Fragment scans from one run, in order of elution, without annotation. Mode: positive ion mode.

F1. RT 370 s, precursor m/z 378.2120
91.079:11 95.086:20 97.061:47 99.054:54 109.149:10 111.146:25 113.111:28 115.123:44 123.130:33 125.152:9 127.110:13 131.054:8 137.119:9 139.132:8 141.067:32 142.136:16 155.184:7 157.023:52 159.143:8 177.221:7 209.234:8 231.164:14 248.138:30 290.272:9 311.333:7 318.106:19 320.371:17 321.154:14 322.162:53 327.056:7 334.151:7 341.681:7 343.254:22 360.277:100 361.148:82 363.262:8

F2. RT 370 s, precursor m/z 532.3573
375.224:1 403.274:3 431.299:19 487.316:89 497.310:3 515.364:100

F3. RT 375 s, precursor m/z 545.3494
123.073:3 184.026:22 185.191:3 197.198:3 209.115:2 245.220:2 251.056:2 255.208:4 293.928:2 325.177:2 327.112:2 333.337:2 341.235:3 345.076:2 355.198:6 357.273:4 389.421:2 415.290:9 426.512:2 427.265:4 429.181:2 445.133:3 457.189:5 469.404:8 473.549:4 483.580:3 485.397:12 487.157:15 489.249:3 501.382:4 510.324:8 517.613:3 526.527:11 527.344:65 528.314:26 545.351:100

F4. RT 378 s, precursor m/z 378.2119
85.109:8 93.102:12 99.112:34 101.031:23 111.098:32 113.094:25 123.121:27 124.050:7 131.121:7 137.144:7 141.161:25 142.155:8 151.144:8 152.190:7 155.128:10 157.098:34 165.138:8 191.162:7 231.098:9 237.150:8 248.154:45 249.219:7 287.255:6 290.219:10 295.238:7 311.321:7 318.141:15 320.329:14 325.180:7 332.234:10 333.194:6 342.305:17 343.187:30 359.351:14 360.272:100 361.180:41

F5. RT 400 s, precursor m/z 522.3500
104.107:4 125.000:2 184.073:100 185.077:42 186.078:26 503.497:1 504.337:3 522.353:1

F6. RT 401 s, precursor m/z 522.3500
125.082:2 184.082:78 185.080:31 186.079:20 502.434:4 503.416:23 504.382:100

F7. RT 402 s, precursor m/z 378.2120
97.088:27 99.085:49 101.085:22 109.140:9 111.036:22 113.118:29 115.080:38 123.052:42 131.002:8 137.124:9 139.079:8 141.175:31 142.161:11 143.127:7 153.130:8 155.122:7 157.074:44 159.161:13 169.209:6 191.039:7 195.202:9 203.236:7 231.189:7 248.149:33 262.326:6 290.291:9 311.300:6 318.202:17 326.095:7 327.126:15 332.371:8 342.265:7 343.236:15 359.292:32 360.275:100 361.275:53

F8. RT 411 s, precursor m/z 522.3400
104.107:41 105.110:13 106.110:2 125.000:2 184.073:100 185.077:36 186.078:24 258.110:1 338.277:1 339.279:2 503.333:2 504.336:9 522.346:17

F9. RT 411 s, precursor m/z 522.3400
184.053:25 185.041:9 186.063:6 502.356:4 503.344:31 504.331:100 505.310:1

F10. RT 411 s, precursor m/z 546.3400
104.107:41 105.110:14 124.999:3 135.895:1 157.867:1 175.793:1 184.073:100 185.077:37 186.078:26 196.245:1 275.212:1 418.361:1 485.189:1 499.698:1 507.439:1 528.335:9 546.345:17

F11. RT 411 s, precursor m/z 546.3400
184.059:32 185.041:11 186.068:4 403.332:1 433.204:1 434.267:3 486.313:1 526.560:5 527.394:86 528.372:100 529.361:37

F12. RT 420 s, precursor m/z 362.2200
95.121:5 97.134:17 99.084:23 101.129:8 111.088:10 113.050:17 115.125:13 119.127:4 123.099:8 131.063:3 132.057:5 137.139:3 151.105:3 153.095:5 157.126:12 171.148:6 177.111:3 197.058:3 215.198:3 232.143:5 236.143:3 243.284:6 260.221:5 270.260:8 271.260:3 285.225:6 295.214:3 299.189:3 302.225:8 304.202:3 326.651:5 327.343:7 334.328:5 343.226:4 344.341:37 345.216:100

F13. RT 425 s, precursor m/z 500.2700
120.966:2 145.998:2 164.008:2 195.003:1 337.274:4 359.256:1 377.266:1 439.222:14 457.233:100 500.277:16

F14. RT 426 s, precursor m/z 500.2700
377.378:2 439.221:100 439.881:3 457.236:83 457.866:2 481.520:2 482.304:21 483.281:7

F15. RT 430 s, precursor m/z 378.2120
95.128:8 97.120:42 99.062:46 111.128:23 113.098:36 115.088:37 123.151:30 125.157:11 127.126:8 137.172:6 139.113:9 141.127:15 142.063:18 143.055:5 153.185:9 157.111:28 171.221:7 191.192:7 195.221:5 231.226:9 247.289:6 248.229:26 290.357:8 303.293:6 316.182:7 318.189:16 319.261:5 320.230:6 327.363:6 332.399:8 333.228:7 334.384:7 342.334:9 343.294:14 360.274:100 361.310:77

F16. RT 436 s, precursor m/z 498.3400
104.107:5 105.110:1 124.999:1 184.073:100 185.077:40 186.077:31 480.332:3 498.347:3

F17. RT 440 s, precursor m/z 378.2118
85.121:12 95.024:11 97.108:35 99.061:52 101.078:32 109.128:9 113.153:34 115.083:40 123.089:23 125.051:7 139.085:11 141.116:29 142.053:14 155.106:8 157.147:41 171.216:7 177.186:8 193.127:6 195.172:8 227.252:5 231.198:6 241.194:5 248.177:24 290.316:9 311.307:9 318.182:23 320.275:6 327.070:11 331.362:7 332.280:11 336.814:7 342.226:7 343.321:13 359.423:18 360.323:100 361.318:69

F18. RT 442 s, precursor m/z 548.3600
184.070:31 185.058:11 186.088:4 488.407:1 513.324:1 528.464:3 529.422:100 530.385:94 531.340:4

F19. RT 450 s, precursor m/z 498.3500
104.107:35 105.110:11 125.000:1 184.073:100 185.077:33 186.078:17 258.109:1 314.278:2 315.280:2 479.333:5 480.335:7 498.346:16

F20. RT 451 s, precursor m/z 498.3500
184.181:31 185.098:10 186.106:2 479.394:100 480.188:30

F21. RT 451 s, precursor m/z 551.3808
104.107:1 146.982:100 345.327:2 346.333:58 368.315:6 491.301:2 492.307:100 551.382:20

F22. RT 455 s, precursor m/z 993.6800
478.388:12 479.385:15 480.364:9 496.411:71 497.367:100 498.346:55 510.406:6 511.398:7 512.406:4 599.479:26 600.486:46 601.463:32 934.772:2 975.834:2

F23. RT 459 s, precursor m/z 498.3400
104.107:46 105.110:13 106.110:1 125.000:1 184.073:100 185.077:37 186.078:25 259.112:1 260.112:1 314.278:1 315.280:2 479.331:2 480.336:10 498.346:25

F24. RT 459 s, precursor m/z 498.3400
104.120:9 184.096:31 185.121:12 186.110:5 478.427:4 479.438:100 480.401:76 481.302:1

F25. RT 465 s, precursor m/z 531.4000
104.107:42 105.110:13 106.110:2 184.073:100 185.077:34 186.078:22 348.341:1 512.393:5 513.395:13 531.405:47

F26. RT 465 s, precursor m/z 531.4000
184.061:33 185.067:11 186.055:4 511.454:4 512.401:100 513.356:85

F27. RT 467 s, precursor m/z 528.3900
104.107:42 184.073:100 258.110:2 345.327:2 510.383:11 528.393:38

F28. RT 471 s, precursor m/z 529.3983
184.073:28 185.082:5 511.472:36 512.437:100

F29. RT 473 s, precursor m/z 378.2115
85.077:11 95.122:14 97.089:50 99.128:62 111.060:28 113.110:42 117.072:7 123.160:45 125.106:7 129.084:7 131.112:6 137.091:10 141.179:30 142.151:13 155.181:19 157.138:40 159.171:8 171.168:7 195.143:16 231.152:9 248.173:37 301.202:12 318.280:15 319.384:9 320.316:10 321.350:7 327.133:12 332.314:8 333.662:12 334.338:8 336.330:7 342.384:9 343.305:23 359.335:33 360.358:100 361.211:80

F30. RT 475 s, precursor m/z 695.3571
212.147:1 285.226:1 349.276:2 377.197:2 381.399:1 395.335:1 409.132:3 421.280:2 475.200:3 479.363:2 486.397:1 491.378:1 509.359:2 510.340:3 523.236:1 525.364:2 544.181:2 549.377:1 565.495:3 573.319:2 579.573:1 581.340:1 606.451:2 622.310:1 635.275:4 637.311:7 638.476:2 654.324:2 656.997:14 658.712:5 659.448:5 663.764:2 677.314:3 678.279:4 686.683:100 687.396:15

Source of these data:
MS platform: LTQ Velos ETD
Study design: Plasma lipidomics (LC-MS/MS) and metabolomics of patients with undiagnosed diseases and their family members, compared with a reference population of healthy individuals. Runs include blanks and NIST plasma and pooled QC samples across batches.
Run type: pooled QC
Method: LC-MS/MS lipidomics, positive mode
Project: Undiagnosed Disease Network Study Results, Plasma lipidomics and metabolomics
